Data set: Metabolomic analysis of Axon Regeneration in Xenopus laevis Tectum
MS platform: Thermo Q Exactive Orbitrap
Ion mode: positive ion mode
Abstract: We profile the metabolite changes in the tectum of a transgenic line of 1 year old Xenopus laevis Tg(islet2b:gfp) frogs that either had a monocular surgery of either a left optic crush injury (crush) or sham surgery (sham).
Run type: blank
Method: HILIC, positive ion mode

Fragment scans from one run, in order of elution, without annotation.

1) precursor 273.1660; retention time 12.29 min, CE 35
# m/z;height
273.1661;999
166.9552;225
232.9066;193
54.9573;173
132.9846;169
129.0919;167
166.0958;165
62.0512;165
260.7349;156
144.1355;154
54.9279;148

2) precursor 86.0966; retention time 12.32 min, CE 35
# m/z;height
86.0967;999
71.0734;568
54.9545;182
76.6113;162
76.8434;154
73.3340;152
54.3739;140
58.7647;136

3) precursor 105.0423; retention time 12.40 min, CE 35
# m/z;height
87.7095;999
70.7158;544
69.4437;514
81.4531;498
58.1687;464
94.1513;448
88.1539;448
62.8859;445
65.7685;431
65.3762;425
59.6038;423
88.7906;414
53.1095;368

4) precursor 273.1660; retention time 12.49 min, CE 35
# m/z;height
273.1662;999
91.8616;514
91.8643;411
158.9020;396
93.9866;386
184.0705;353
62.0414;351
130.9630;338
141.1163;337

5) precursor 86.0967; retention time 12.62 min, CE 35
# m/z;height
86.0968;999
71.0735;564
80.9949;53
78.0852;42
61.9917;37
67.9134;36

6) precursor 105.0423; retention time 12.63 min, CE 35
# m/z;height
61.0848;999
62.0546;899
54.9559;850
63.0381;803

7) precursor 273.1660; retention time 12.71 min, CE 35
# m/z;height
273.1659;999
91.8638;368
91.8612;239
256.1129;174
195.9514;148
195.8577;139
93.9799;133

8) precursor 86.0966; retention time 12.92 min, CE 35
# m/z;height
86.0968;999
71.0735;579
56.0501;35
61.9491;27
80.8785;24

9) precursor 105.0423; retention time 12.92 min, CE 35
# m/z;height
78.1025;999
52.9598;822
58.0518;769

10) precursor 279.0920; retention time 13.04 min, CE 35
# m/z;height
279.0927;999
219.0565;855
248.2387;356
158.8477;308
264.2815;275
259.3049;251
140.1326;250
76.9658;248
265.9356;246
62.0407;242
62.0713;225
157.0667;221
52.9782;210
53.9266;173

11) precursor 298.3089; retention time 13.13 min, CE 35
# m/z;height
298.3094;999
174.0082;232
125.0134;217
127.0075;212
195.9718;208
81.0281;207
196.2107;201
195.9251;180
80.0064;168

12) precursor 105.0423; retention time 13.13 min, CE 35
# m/z;height
61.0848;999
60.0813;866
91.8889;745
73.9922;700
77.8903;664
76.0469;663
53.9356;654

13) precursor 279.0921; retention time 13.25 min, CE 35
# m/z;height
91.8637;999
243.1168;942
195.8345;864
78.9749;855
62.0511;823
96.9784;812
195.7968;801
131.8390;791
103.0713;711
54.9518;671
51.0155;624

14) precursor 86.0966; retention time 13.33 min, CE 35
# m/z;height
86.0968;999
71.0735;654
56.0501;34

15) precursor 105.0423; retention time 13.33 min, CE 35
# m/z;height
61.0846;999
60.0813;802
91.8619;765
99.9858;714
93.9022;629
103.1139;622
69.8978;568

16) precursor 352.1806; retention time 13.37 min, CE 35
# m/z;height
279.0927;999
74.0969;781
323.8552;346
67.9001;299
231.0724;276
201.1966;273
277.2117;268
94.0384;262
54.9687;260
149.0243;249
80.1116;238

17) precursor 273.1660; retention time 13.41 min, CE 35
# m/z;height
273.1662;999
91.8615;404
91.8641;279
247.8932;187
265.2443;185
62.0925;158
50.9460;132

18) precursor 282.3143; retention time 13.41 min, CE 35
# m/z;height
282.3145;999
247.9493;13
81.1026;12
195.9775;11
80.9637;11
195.8799;11
248.0585;11
227.0865;10
94.0292;10
81.0941;10
176.0741;10
103.8985;9
53.9311;8

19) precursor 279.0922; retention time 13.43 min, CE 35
# m/z;height
279.0933;999
219.0566;474
91.8619;395
81.0385;156
201.0451;135
247.8536;133
118.9046;126
196.2302;126
194.0181;125
80.8678;121
108.8424;120
79.9345;109
106.8938;106

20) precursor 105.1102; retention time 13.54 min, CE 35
# m/z;height
105.1105;999
61.0848;65
60.0814;57
64.0164;30
61.0784;10
58.0658;6
91.8631;6

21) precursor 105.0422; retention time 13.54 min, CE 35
# m/z;height
51.8983;999
54.9698;967
54.9552;945

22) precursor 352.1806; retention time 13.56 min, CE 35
# m/z;height
74.0969;999
279.0924;757
219.0563;103

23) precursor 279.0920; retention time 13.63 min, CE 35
# m/z;height
279.0927;999
219.0562;430
248.1978;292
116.0224;201
159.0577;200
97.9498;198
91.8630;196
152.1725;194
158.9868;187
54.9679;186

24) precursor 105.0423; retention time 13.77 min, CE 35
# m/z;height
87.7114;999
61.0848;895
87.7140;647
70.6000;584
70.5583;564
85.4652;557
60.0814;516
59.1507;439
64.1219;429
53.7653;413

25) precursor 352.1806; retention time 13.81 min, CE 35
# m/z;height
74.0969;999
279.0923;791
219.0563;141
201.0456;33

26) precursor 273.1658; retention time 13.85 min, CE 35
# m/z;height
273.1663;999
248.2361;9
62.0418;8
206.8127;7
61.9492;6
51.9529;6

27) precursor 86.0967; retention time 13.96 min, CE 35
# m/z;height
86.0968;999
71.0735;678
61.9357;39
54.9376;35
54.9584;35
51.9167;30

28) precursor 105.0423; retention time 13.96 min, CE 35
# m/z;height
61.0848;999
60.0814;644
91.8625;306

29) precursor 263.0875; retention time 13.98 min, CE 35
# m/z;height
263.0881;999
186.0491;25
154.0772;24
130.9665;23
94.0294;23
120.9610;21
61.9862;14

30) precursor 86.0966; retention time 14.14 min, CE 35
# m/z;height
86.0967;999
71.0734;615
56.0500;48
78.9547;41
73.0384;35

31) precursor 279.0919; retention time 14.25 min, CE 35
# m/z;height
279.0928;999
219.0566;803
106.0371;337
168.0531;327
158.8023;320
62.0116;308
83.9923;294
146.1068;278
51.0382;270
95.0568;258
63.9590;244

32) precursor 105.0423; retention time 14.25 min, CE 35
# m/z;height
61.0848;999
60.0814;682
64.0163;175
61.0785;139
59.0691;137

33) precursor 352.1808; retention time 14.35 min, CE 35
# m/z;height
74.0969;999
279.0927;806
91.8619;681
158.9185;324
323.9241;319
248.2445;295
91.8644;284
315.8858;280
93.9938;276
140.8470;274
54.9488;235
76.9601;223
52.0652;218

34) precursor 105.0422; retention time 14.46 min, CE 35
# m/z;height
60.0814;999
61.0847;835
54.9622;510
64.0165;379
61.9888;286

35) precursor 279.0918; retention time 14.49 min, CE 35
# m/z;height
279.0930;999
219.0562;491
273.7372;122
103.9888;116
248.2446;114
105.8848;110
198.0971;106
57.0462;83

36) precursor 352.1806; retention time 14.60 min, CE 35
# m/z;height
74.0969;999
279.0924;504
219.0563;220
201.0457;53

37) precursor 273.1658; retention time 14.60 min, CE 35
# m/z;height
273.1662;999
247.8490;89
105.9940;72
54.9338;68
67.0194;66
71.9234;63
131.0833;63
63.9311;58

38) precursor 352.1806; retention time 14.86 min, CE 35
# m/z;height
74.0969;999
279.0923;552
219.0563;270
201.0458;57

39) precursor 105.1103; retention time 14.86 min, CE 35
# m/z;height
105.1104;999
87.7120;110
61.0847;107
87.7151;96
87.7174;81
52.1673;71
84.5336;70
101.3312;66
70.5543;64
87.7087;64
54.4572;59
87.1741;58
54.9368;57
52.1687;50
50.6395;48

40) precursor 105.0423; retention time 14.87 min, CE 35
# m/z;height
61.0847;999
62.0362;649
93.9611;641
60.0814;603
55.0323;582
81.0374;575
78.0905;557
57.0387;541
62.0344;506
